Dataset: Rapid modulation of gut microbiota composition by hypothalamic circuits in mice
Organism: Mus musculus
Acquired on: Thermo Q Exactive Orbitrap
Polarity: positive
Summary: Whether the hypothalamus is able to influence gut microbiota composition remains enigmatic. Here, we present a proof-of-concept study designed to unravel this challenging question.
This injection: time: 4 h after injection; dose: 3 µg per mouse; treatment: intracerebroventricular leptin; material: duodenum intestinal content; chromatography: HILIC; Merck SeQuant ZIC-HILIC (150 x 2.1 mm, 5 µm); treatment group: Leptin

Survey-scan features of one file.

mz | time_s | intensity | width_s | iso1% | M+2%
312.1913 | 527 | 8.9e5 | 16 | - | -
132.1151 | 527 | 5.3e5 | 16 | - | -
72.0808 | 527 | 5.2e5 | 16 | - | -
184.0722 | 527 | 4.8e5 | 29 | - | -
173.1284 | 527 | 4.3e5 | 13 | - | -
141.1233 | 527 | 3.3e5 | 19 | - | -
83.0397 | 527 | 3.1e5 | 48 | - | -
184.0643 | 527 | 3.0e5 | 10 | - | -
147.1145 | 527 | 2.5e5 | 13 | - | -
136.0756 | 527 | 2.0e5 | 13 | - | -
69.0698 | 527 | 1.7e5 | 19 | - | -
130.1226 | 527 | 1.4e5 | 16 | - | -
457.2459 | 527 | 8.7e4 | 13 | - | -
83.0505 | 527 | 7.7e4 | 29 | - | -
415.2544 | 530 | 9.4e5 | 16 | - | -
442.2654 | 530 | 6.2e5 | 13 | - | -
67.0418 | 530 | 5.2e5 | 46 | - | -
235.1107 | 530 | 5.2e5 | 10 | - | -
150.0774 | 530 | 5.1e5 | 13 | - | -
130.1086 | 530 | 4.7e5 | 23 | - | -
878.5341 | 530 | 2.9e5 | 13 | 48 | -
102.0662 | 530 | 2.9e5 | 32 | - | -
237.1231 | 533 | 1.7e6 | 10 | - | -
500.3075 | 533 | 2.1e5 | 23 | - | -
560.3080 | 533 | 1.3e5 | 16 | - | -
192.1018 | 533 | 9.8e4 | 32 | - | -
389.2390 | 536 | 1.5e6 | 13 | - | -
346.1968 | 536 | 7.9e5 | 10 | - | -
552.4019 | 536 | 7.7e5 | 10 | - | -
480.3445 | 536 | 7.2e5 | 16 | - | -
83.0578 | 536 | 7.2e5 | 26 | - | -
417.2339 | 536 | 5.9e5 | 13 | - | -
132.1382 | 536 | 4.5e5 | 13 | - | -
112.0756 | 536 | 3.6e5 | 13 | - | -
114.0550 | 536 | 2.9e5 | 13 | - | -
475.2475 | 536 | 2.8e5 | 13 | 47 | -
359.1033 | 536 | 1.6e5 | 16 | - | -
182.0480 | 536 | 1.4e5 | 13 | - | -
431.2497 | 536 | 1.4e5 | 20 | - | -
372.3102 | 536 | 8.1e4 | 36 | - | -
109.0716 | 536 | 7.0e4 | 39 | - | -
171.1491 | 540 | 6.7e5 | 13 | - | -
659.3388 | 540 | 4.5e5 | 16 | 30 | -
344.2274 | 540 | 1.1e5 | 116 | - | -
388.2534 | 540 | 9.5e4 | 91 | - | -
81.0249 | 540 | 4.8e4 | 16 | - | -
133.1057 | 543 | 1.6e6 | 13 | - | -
630.3081 | 543 | 6.6e5 | 13 | - | -
276.1340 | 543 | 4.8e5 | 10 | - | -
616.2864 | 543 | 2.3e5 | 26 | - | -
433.2655 | 543 | 1.8e5 | 16 | - | -
377.1849 | 543 | 8.9e4 | 20 | - | -
171.1126 | 543 | 7.0e4 | 52 | - | -
518.3238 | 546 | 1.5e6 | 13 | 32 | -
124.0833 | 546 | 7.3e5 | 13 | - | -
120.1018 | 546 | 5.4e5 | 10 | - | -
112.0504 | 546 | 5.0e5 | 10 | - | -
512.3075 | 546 | 3.2e5 | 16 | - | -
822.4027 | 546 | 1.9e5 | 16 | 43 | -
476.3057 | 546 | 6.5e4 | 62 | - | -
468.3082 | 549 | 1.7e6 | 10 | - | -
482.3240 | 549 | 1.5e6 | 10 | - | -
155.0686 | 549 | 1.2e6 | 10 | - | -
158.0678 | 549 | 1.2e6 | 10 | - | -
172.0966 | 549 | 9.3e5 | 13 | - | -
104.0528 | 549 | 9.3e5 | 10 | - | -
147.0764 | 549 | 8.0e5 | 13 | - | -
151.0580 | 549 | 7.2e5 | 13 | - | -
267.1336 | 549 | 7.1e5 | 19 | - | -
102.0549 | 549 | 4.8e5 | 19 | - | -
130.0499 | 549 | 3.9e5 | 16 | - | -
163.0794 | 549 | 2.4e5 | 13 | - | -
143.0815 | 549 | 1.5e5 | 52 | - | -
407.2289 | 549 | 1.5e5 | 16 | - | -
175.1440 | 549 | 1.1e5 | 23 | - | -
174.1277 | 549 | 7.7e4 | 42 | - | -
83.0691 | 549 | 7.2e4 | 29 | - | -
68.0496 | 549 | 5.7e4 | 23 | - | -
97.0396 | 549 | 5.3e4 | 36 | - | -
126.0913 | 553 | 1.4e6 | 16 | - | -
177.0434 | 553 | 1.0e6 | 13 | - | -
64.0160 | 553 | 9.7e5 | 39 | - | -
179.0404 | 553 | 8.8e5 | 13 | - | -
486.2917 | 553 | 5.5e5 | 13 | - | -
181.0375 | 553 | 3.4e5 | 10 | - | -
194.0481 | 553 | 1.6e5 | 33 | - | -
130.0611 | 553 | 1.5e5 | 46 | - | -
166.0723 | 553 | 6.9e4 | 29 | - | -
324.2893 | 553 | 4.7e4 | 29 | - | -
195.0876 | 553 | 4.1e4 | 26 | - | -
198.0971 | 556 | 1.5e6 | 10 | - | -
102.0913 | 556 | 1.4e6 | 23 | 5 | -
532.2970 | 556 | 2.6e5 | 10 | - | -
331.1970 | 556 | 2.3e5 | 10 | - | -
141.0658 | 556 | 2.3e5 | 16 | - | -
116.0931 | 556 | 1.2e5 | 13 | - | -
157.0971 | 556 | 9.5e4 | 36 | - | -
121.0993 | 556 | 8.6e4 | 20 | - | -
124.1001 | 559 | 1.2e6 | 13 | - | -
286.1757 | 559 | 1.1e6 | 36 | - | -
